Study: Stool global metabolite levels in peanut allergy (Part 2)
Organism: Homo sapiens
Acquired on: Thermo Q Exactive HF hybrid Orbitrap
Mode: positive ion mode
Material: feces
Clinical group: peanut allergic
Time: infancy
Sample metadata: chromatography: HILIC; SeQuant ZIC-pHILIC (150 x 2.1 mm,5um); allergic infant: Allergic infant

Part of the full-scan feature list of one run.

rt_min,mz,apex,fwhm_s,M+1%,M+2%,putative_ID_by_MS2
9.61,182.081,1.6e8,17,9,-,C9H12NO3+
9.61,165.055,7.5e6,13,4,-,
9.61,136.076,6.8e6,13,4,-,
9.63,160.097,1.6e7,17,3,-,
9.63,177.087,4.6e6,17,4,-,C6H13N2O4+
9.63,192.109,4.1e6,13,-,-,
9.63,207.098,4.0e6,20,5,-,
9.63,252.108,1.9e6,18,8,7,C9H18NO7+
9.66,164.092,1.7e6,13,-,-,
9.69,222.098,9.5e6,15,3,-,C8H16NO6+
9.69,248.125,2.3e6,17,9,-,
9.69,256.082,1.3e6,17,11,-,
9.69,256.081,1.3e6,19,11,-,
9.71,247.130,1.1e6,19,12,-,C10H19N2O5+
9.74,229.155,4.1e8,17,13,-,
9.74,204.087,7.5e6,12,5,-,C8H14NO5+
9.74,256.093,1.4e6,13,14,9,
9.74,247.128,1.4e6,15,10,-,C10H19N2O5+
9.77,173.092,1.0e7,22,3,-,
9.77,190.144,8.5e6,12,5,-,
9.77,245.113,8.1e6,10,4,-,
9.77,212.095,7.9e6,22,-,-,
9.77,196.082,6.9e6,12,4,21,
9.77,244.093,3.8e6,13,7,-,
9.77,201.037,2.8e6,12,4,-,
9.77,235.180,2.2e6,20,12,-,C14H23N2O+
9.77,178.071,1.1e6,14,-,-,
9.80,134.081,2.1e7,26,3,-,
9.80,227.103,1.4e6,10,11,-,
9.80,229.216,1.3e6,10,-,-,
9.80,146.149,1.2e6,7,-,-,
9.80,335.146,1.1e6,44,-,-,
9.83,148.097,6.2e6,14,6,-,
9.83,294.119,1.6e6,14,12,-,C11H20NO8+
9.85,294.117,1.5e6,14,-,-,C11H20NO8+
9.85,418.190,1.3e6,39,18,-,C15H32NO12+
9.88,162.113,4.8e7,17,5,-,C7H16NO3+
9.88,146.149,4.1e6,7,-,-,
9.88,199.083,2.9e6,11,-,-,
9.88,160.169,1.8e6,16,-,-,
9.88,418.194,1.3e6,36,18,-,C15H32NO12+
9.92,146.085,5.3e6,7,-,-,
9.92,148.043,2.1e6,15,-,-,
9.94,146.150,4.8e6,5,11,-,
9.97,146.118,1.2e9,18,8,-,
9.97,160.133,4.4e8,16,8,-,C8H18NO2+
9.97,147.115,2.2e6,15,17,-,
9.97,145.699,1.2e6,11,-,-,
9.97,87.045,1.1e6,13,-,-,
9.97,335.143,1.0e6,47,-,-,
10.00,162.076,1.6e6,13,-,-,
10.04,166.053,5.2e7,14,3,3,
10.04,146.086,5.1e6,16,9,-,
10.04,144.102,3.7e6,16,-,-,
10.04,190.108,2.6e6,11,8,-,
10.04,173.129,2.4e6,16,7,-,
10.04,339.138,1.1e6,18,-,-,
10.07,175.108,2.1e7,14,3,-,
10.07,174.076,4.2e6,14,-,-,
10.07,339.141,1.1e6,18,-,-,
10.13,150.076,1.1e7,24,3,-,
10.15,204.087,4.5e7,14,3,-,
10.18,246.109,1.1e7,15,3,1,
10.18,118.087,3.6e6,52,3,-,
10.20,104.071,1.1e8,15,4,-,
10.23,140.034,2.0e7,19,3,-,
10.23,234.109,1.3e6,26,-,-,
10.25,163.072,3.5e6,18,3,-,
10.27,203.139,1.3e7,13,3,-,
10.27,145.098,1.4e6,14,-,-,
10.27,231.098,1.1e6,20,-,-,
10.30,168.077,1.3e7,13,4,-,
10.30,246.182,2.1e6,13,-,-,
10.30,297.120,1.6e6,13,8,5,C12H17N4O5+
10.32,276.119,7.9e6,13,3,-,C10H18N3O6+
10.32,147.077,2.0e6,12,-,-,
10.35,356.146,1.6e7,18,5,1,C15H22N3O7+
10.35,212.095,9.3e6,64,-,-,
10.35,156.587,4.5e6,14,10,-,
10.37,247.129,1.9e7,18,3,-,
10.42,132.066,5.0e6,15,2,-,
10.44,178.071,2.7e6,26,-,-,
10.44,183.087,2.0e6,12,-,-,
10.44,177.088,1.3e6,17,-,-,
10.44,189.124,1.1e6,18,-,-,C8H17N2O3+
10.47,205.069,3.3e6,12,-,-,
10.51,90.056,3.3e7,15,2,-,
10.51,193.082,1.4e6,18,-,-,
10.55,258.110,1.2e7,14,2,-,
10.55,224.113,1.9e6,22,-,-,C8H18NO6+
10.57,231.146,2.0e6,11,4,-,C9H19N4O3+
10.57,260.161,1.8e6,12,5,-,C11H22N3O4+
10.65,176.092,1.7e7,30,4,-,
10.65,241.130,4.6e6,14,3,-,Anserine; C10H16N4O3 [M+H]+
10.67,303.119,1.1e6,14,8,-,
10.69,191.103,3.7e6,12,3,-,
10.69,205.119,2.8e6,10,4,-,
10.69,252.108,1.3e6,16,6,-,
10.69,240.087,1.2e6,10,5,-,
10.71,272.124,6.1e6,11,3,-,C11H18N3O5+
10.71,198.098,3.6e6,21,3,-,
10.71,245.114,3.3e6,36,-,-,C10H17N2O5+
10.71,235.181,2.8e6,51,-,-,C14H23N2O+
10.74,180.087,2.2e6,24,3,-,
10.74,233.114,1.6e6,17,-,-,
10.74,407.166,1.6e6,17,13,-,
10.74,208.082,1.4e6,16,-,-,
10.74,162.113,1.3e6,12,-,-,
10.74,203.053,1.0e6,19,-,-,
10.83,286.140,8.1e6,13,4,-,C12H20N3O5+
10.85,250.129,2.2e7,17,4,1,
10.85,236.113,1.8e7,16,3,-,
10.85,120.090,1.1e6,10,4,-,
10.88,74.061,5.0e6,14,2,-,
10.88,264.107,1.1e6,18,9,-,C10H18NO7+
10.91,120.066,2.0e8,15,5,-,
10.91,102.055,1.7e7,15,2,-,
10.91,276.119,8.0e6,26,4,-,
10.91,125.076,6.4e6,14,-,-,
10.91,222.098,3.7e6,17,4,-,C8H16NO6+
10.93,355.197,1.6e6,20,19,7,C16H27N4O5+
10.96,156.077,1.8e8,20,6,-,
10.96,110.072,1.1e7,18,3,-,C5H8N3+
10.96,157.074,1.2e6,17,-,-,
11.01,165.088,1.6e7,18,-,-,
11.01,132.066,1.3e7,13,2,-,
11.01,355.199,1.6e6,20,16,8,C16H27N4O5+
11.03,294.119,1.1e6,14,9,-,
11.05,258.110,2.8e6,10,5,-,
11.08,164.092,1.9e7,18,3,-,
11.08,178.071,1.9e6,14,5,-,C6H12NO5+
11.12,146.081,6.2e7,21,5,-,
11.12,132.077,4.6e7,15,2,-,
11.18,90.056,2.4e8,18,0,-,
11.18,91.059,9.6e6,16,9,-,
11.18,94.063,2.7e6,14,-,-,
11.18,72.082,1.3e6,74,-,-,
11.23,129.066,5.5e6,16,2,-,
11.23,90.071,1.4e6,6,-,-,
11.25,90.040,1.2e6,5,5,-,
11.28,229.130,1.7e7,16,3,-,C9H17N4O3+
11.30,217.130,3.2e6,11,5,-,
11.33,89.108,2.3e6,67,-,-,
11.35,215.070,2.7e6,7,3,1,
11.35,148.043,1.6e6,14,-,-,
11.38,132.066,6.7e6,16,2,-,
11.38,212.054,1.1e6,9,-,-,
11.40,190.071,6.0e7,15,5,1,
11.40,269.113,6.4e6,12,5,-,C12H17N2O5+
11.40,172.061,2.1e6,10,6,-,C7H10NO4+
11.42,143.049,5.8e6,15,-,-,
11.42,251.037,2.1e6,11,-,-,
11.42,167.049,1.8e6,14,-,-,
11.45,126.022,8.3e7,17,1,3,
11.47,148.004,1.5e6,15,-,-,
11.50,146.093,1.5e7,14,2,-,
11.50,147.077,1.3e7,13,2,-,
11.53,189.124,6.8e7,16,7,-,
11.53,148.097,8.3e6,9,3,-,
11.53,226.071,2.4e6,14,6,-,
11.55,225.124,1.5e8,14,12,-,C11H17N2O3+
11.55,198.098,3.3e6,19,3,-,
11.58,144.102,1.1e7,19,4,-,
11.58,190.119,4.1e6,11,2,-,
11.64,175.072,6.5e6,13,2,-,
11.66,310.094,1.4e6,16,10,7,
11.66,342.138,1.4e6,20,15,-,C12H24NO10+
11.69,150.076,1.8e7,15,3,-,
11.69,258.145,1.1e7,10,3,-,C11H20N3O4+
11.69,161.092,7.9e6,11,3,-,
11.69,342.141,1.3e6,20,16,-,C12H24NO10+
11.69,276.120,1.1e6,17,-,-,
11.69,310.097,1.1e6,18,13,9,
11.71,175.108,2.8e7,13,3,-,
11.71,130.050,2.7e7,13,2,-,
11.71,84.045,1.2e7,13,3,-,
11.71,102.056,7.7e6,13,3,-,
11.71,280.102,2.0e6,13,12,-,C10H18NO8+
11.71,148.029,1.6e6,11,7,-,
11.71,280.103,1.6e6,15,15,-,C10H18NO8+
11.71,113.000,1.4e6,12,-,-,
11.71,276.118,1.3e6,15,-,-,
11.74,148.061,3.8e8,15,6,1,
11.74,90.056,6.8e7,13,2,-,
11.74,154.075,2.0e6,13,-,-,
11.74,245.114,2.0e6,38,12,-,C10H17N2O5+
11.77,264.119,2.2e6,14,8,-,C9H18N3O6+
11.77,148.028,1.8e6,8,6,-,
11.77,148.093,1.6e6,15,-,-,
11.77,176.056,1.0e6,15,-,-,
11.80,176.103,3.5e6,14,5,-,C6H14N3O3+
11.80,104.052,1.5e6,7,-,-,
11.86,104.090,2.1e6,14,-,-,
11.89,87.045,4.4e7,18,2,-,
11.89,86.061,3.6e7,18,3,-,
11.89,118.110,3.4e6,8,7,-,
11.89,69.034,2.3e6,18,4,-,
11.91,104.071,3.7e8,19,5,-,
11.91,119.084,1.5e6,17,-,-,
11.93,118.087,7.4e8,19,6,-,
11.96,101.060,7.3e7,19,3,-,
11.96,100.076,5.5e7,19,3,-,
12.01,118.064,3.3e6,7,7,-,
12.01,104.052,1.9e6,17,-,-,
12.03,134.045,1.2e7,12,2,-,
12.08,230.187,1.4e8,19,10,-,
12.08,76.040,2.5e7,15,1,-,
12.08,255.135,1.2e6,23,16,-,
12.12,72.082,1.3e6,145,-,-,
12.12,118.062,1.2e6,5,-,-,
12.12,255.133,1.0e6,18,18,-,
12.16,106.050,2.9e7,15,2,-,
12.16,118.062,2.1e6,15,-,-,
12.19,156.077,3.2e6,89,-,-,histidine; C6H9N3O2 [M+H]+
12.21,219.098,1.1e7,14,3,-,
12.21,280.140,2.4e6,9,8,-,C11H22NO7+
12.21,235.180,2.3e6,16,-,-,
12.23,164.092,1.1e6,19,5,14,C6H14NO4+
12.25,134.082,2.1e6,11,3,-,
12.30,176.103,7.4e7,15,6,-,
12.30,159.077,1.2e7,14,2,-,
12.30,249.108,4.6e6,11,4,-,C9H17N2O6+
12.42,248.161,1.2e6,13,6,-,
12.44,399.145,2.6e6,15,-,-,S-adenosyl-L-methionine; C15H23N6O5S [M]+
12.44,247.129,1.2e6,9,6,-,
12.48,246.156,4.7e6,13,3,-,
12.51,191.067,1.6e6,12,3,-,
12.53,168.029,1.7e7,21,5,-,
12.53,132.102,1.5e6,127,-,-,
12.55,218.150,1.5e7,16,5,-,
12.55,148.072,3.5e6,13,1,-,
12.55,244.130,3.1e6,11,3,-,
12.55,276.119,3.1e6,12,4,-,
12.64,258.145,9.4e6,15,4,-,
12.64,244.166,9.4e6,37,3,-,
12.64,192.087,4.7e6,15,-,-,
12.64,127.069,3.0e6,13,-,-,
12.64,263.161,1.5e6,24,-,-,C11H23N2O5+
12.66,134.081,2.0e7,15,3,-,
12.68,116.071,3.0e6,17,2,-,
12.70,205.082,1.8e6,24,3,-,
12.73,162.076,2.4e7,30,5,-,
12.73,180.087,1.5e7,30,4,-,
12.73,286.151,5.6e6,13,4,-,C11H20N5O4+
12.75,172.072,7.0e6,16,3,1,
12.79,92.071,3.0e6,22,1,-,
12.81,272.136,8.0e6,16,3,1,
12.85,173.165,3.0e6,22,-,-,
12.85,235.093,2.5e6,20,3,-,
12.85,426.163,1.2e6,12,12,-,
12.92,221.077,1.3e6,13,4,-,
12.99,262.151,1.6e6,12,2,-,
13.08,315.167,1.2e6,12,6,-,C13H23N4O5+
13.10,289.151,1.3e6,13,5,-,
13.12,204.135,2.5e6,14,3,-,
13.12,234.145,2.5e6,12,3,-,
13.15,261.156,1.2e6,10,5,-,
13.23,265.140,3.7e6,29,3,-,C10H21N2O6+
13.23,232.141,3.1e6,16,2,-,
13.27,262.140,1.0e6,12,4,-,C10H20N3O5+
13.32,329.157,1.2e6,15,5,-,
13.36,191.067,1.7e6,11,2,-,
13.38,212.077,2.1e6,38,-,-,
13.41,218.125,3.0e6,14,-,-,C7H16N5O3+
13.43,279.155,5.2e6,20,4,-,C11H23N2O6+
13.50,247.140,1.5e7,16,5,1,
13.50,219.134,8.2e6,15,5,-,
13.50,276.156,5.2e6,15,4,-,C11H22N3O5+
13.50,190.119,1.8e6,12,4,-,
13.52,144.102,2.5e6,25,3,-,
13.75,319.161,5.7e6,11,3,1,C12H23N4O6+
13.77,122.097,5.8e6,47,3,-,
13.79,246.181,3.6e7,28,11,-,
13.79,212.096,9.2e6,205,-,-,
13.79,105.070,2.3e6,45,-,-,
13.81,159.149,3.7e7,38,8,-,
13.96,89.108,1.8e6,135,-,-,
14.05,305.098,2.9e6,10,4,1,
14.11,161.129,1.8e6,31,4,-,C7H17N2O2+
14.20,136.097,2.1e6,26,-,-,
14.22,228.171,1.5e6,19,-,-,C11H22N3O2+
14.24,205.119,7.4e6,13,4,-,
14.24,233.125,1.9e6,12,6,3,
14.57,128.107,8.0e6,24,2,-,
14.59,212.140,2.8e8,34,11,-,
14.59,195.113,1.8e7,34,6,-,
14.59,213.138,1.2e6,14,26,-,
14.65,226.155,2.5e8,32,12,-,
14.65,209.129,3.4e6,27,8,-,
14.65,279.155,1.9e6,27,10,-,C11H23N2O6+
14.65,213.137,1.3e6,36,-,-,
14.65,227.153,1.2e6,26,-,-,
14.65,212.083,1.1e6,21,19,19,
14.82,106.087,7.6e6,28,2,-,
14.82,235.181,5.5e6,191,-,-,C14H23N2O+
14.91,90.092,1.1e6,29,-,-,
15.01,425.139,1.4e6,13,9,-,
15.05,145.134,1.7e8,53,9,-,
15.05,86.097,2.2e6,24,-,-,
15.12,205.155,1.3e6,15,5,-,
15.26,76.076,2.9e7,35,0,-,
15.39,188.116,5.2e6,13,-,-,
15.45,92.071,1.6e6,23,-,-,
15.45,126.103,1.2e6,19,-,-,
15.49,100.076,2.0e6,32,3,-,
15.49,117.103,1.7e6,18,3,-,
15.67,131.145,2.0e6,9,-,-,
15.69,131.091,2.5e6,13,8,-,
15.73,104.127,1.3e6,6,-,-,
15.75,131.145,2.6e6,9,7,-,
15.77,114.092,6.2e7,27,4,-,
15.79,131.118,5.2e8,27,7,-,
15.79,104.108,2.3e8,26,6,-,
15.79,72.082,2.4e6,45,-,-,
15.82,132.115,2.8e6,26,5,-,
15.84,131.146,1.8e6,5,10,-,
15.84,104.089,1.3e6,14,5,-,
15.84,206.152,1.2e6,22,26,-,
15.86,131.091,2.4e6,8,-,-,
15.88,206.153,1.3e6,19,26,-,
15.88,104.088,1.1e6,6,-,-,
15.92,74.097,7.8e6,27,3,-,
15.99,131.091,1.4e6,4,-,-,
16.05,136.097,1.8e6,23,6,-,
16.16,175.144,8.3e6,18,4,-,
16.20,200.140,4.8e6,20,3,-,C9H18N3O2+
16.22,212.140,1.8e6,51,4,-,
16.22,309.166,1.4e6,34,-,-,C12H25N2O7+
16.48,203.151,1.8e7,25,7,-,
16.48,265.112,3.8e6,36,3,-,C12H17N4OS+
16.51,89.108,1.7e6,78,2,-,
16.51,122.082,1.2e6,32,-,-,
16.68,132.102,1.1e6,113,-,-,
16.90,117.103,1.5e6,25,2,-,
16.94,121.065,7.0e6,51,7,-,C8H9O+
16.94,182.103,4.6e6,36,3,-,C6H16NO5+
16.94,298.188,2.3e6,18,3,-,
16.97,138.092,8.0e6,52,7,-,
17.03,118.087,2.5e6,61,1,-,
17.03,104.071,1.7e6,60,1,-,
17.03,145.134,1.2e6,5,-,-,
17.10,230.150,1.6e6,21,3,1,
17.10,128.954,1.5e6,72,-,-,
17.29,189.160,4.6e7,22,10,-,
17.42,186.124,9.2e6,28,-,-,C8H16N3O2+
17.44,167.118,1.3e7,29,6,-,
17.44,179.129,1.9e6,23,-,-,
17.52,177.087,3.5e6,22,3,-,
17.54,133.097,8.9e7,26,6,-,
17.54,116.071,2.8e7,26,-,-,
17.54,115.087,7.4e6,26,2,-,
17.60,155.079,3.9e6,26,3,-,
17.60,117.074,1.3e6,22,5,-,
17.66,254.161,1.4e6,39,-,-,
18.05,246.182,3.4e6,22,3,-,
18.07,216.135,9.5e6,26,5,-,
18.10,89.108,1.3e6,90,2,-,
18.14,243.146,5.3e6,26,4,-,
18.14,117.103,3.6e6,26,2,-,
18.16,100.076,2.5e6,44,3,-,
18.21,161.129,5.7e6,25,4,-,
18.31,319.162,2.0e6,27,5,-,
18.36,134.086,1.1e6,9,-,-,
18.42,252.135,3.9e6,19,4,-,
18.46,266.161,1.8e7,37,11,-,C12H20N5O2+
18.46,134.086,1.2e6,23,-,-,
18.48,133.585,8.9e6,36,-,-,
18.68,178.108,5.7e6,32,3,-,
18.72,128.954,1.7e6,67,-,-,
18.74,270.156,1.1e6,35,-,-,
18.74,95.061,1.1e6,14,2,-,
18.76,246.182,2.3e6,20,3,-,
18.87,95.061,1.1e6,19,-,-,
18.93,112.087,1.4e7,50,-,-,
18.98,72.082,4.4e6,33,4,-,
19.02,255.098,3.5e6,21,3,-,C11H15N2O5 [M]+
19.04,86.097,1.8e6,34,-,-,
19.08,228.146,1.8e6,33,-,-,C9H18N5O2+
19.17,212.095,1.1e7,64,3,-,
19.27,147.113,2.4e8,27,7,-,
19.27,130.087,3.8e7,25,4,-,
19.29,84.081,1.2e7,33,-,-,
19.29,191.103,7.5e6,23,2,-,
19.34,169.095,7.6e6,37,3,-,
19.34,155.127,2.5e6,23,-,-,
19.34,293.218,1.9e6,22,-,-,
19.34,148.110,1.3e6,24,7,-,
19.34,147.145,1.2e6,18,-,-,
19.34,129.103,1.1e6,23,2,-,
19.38,147.080,1.2e6,15,-,-,
19.42,132.113,3.3e7,29,4,-,
19.44,115.087,6.2e6,27,2,-,
19.59,99.092,1.1e6,27,3,-,
19.61,102.092,1.8e6,27,2,-,
19.76,128.071,1.7e6,40,3,-,
19.78,258.156,2.8e6,28,-,-,C10H20N5O3+
20.16,118.087,1.4e6,45,2,-,
20.16,104.071,1.1e6,48,2,-,
20.19,137.071,3.9e6,29,2,-,
20.30,100.113,5.3e6,62,-,-,
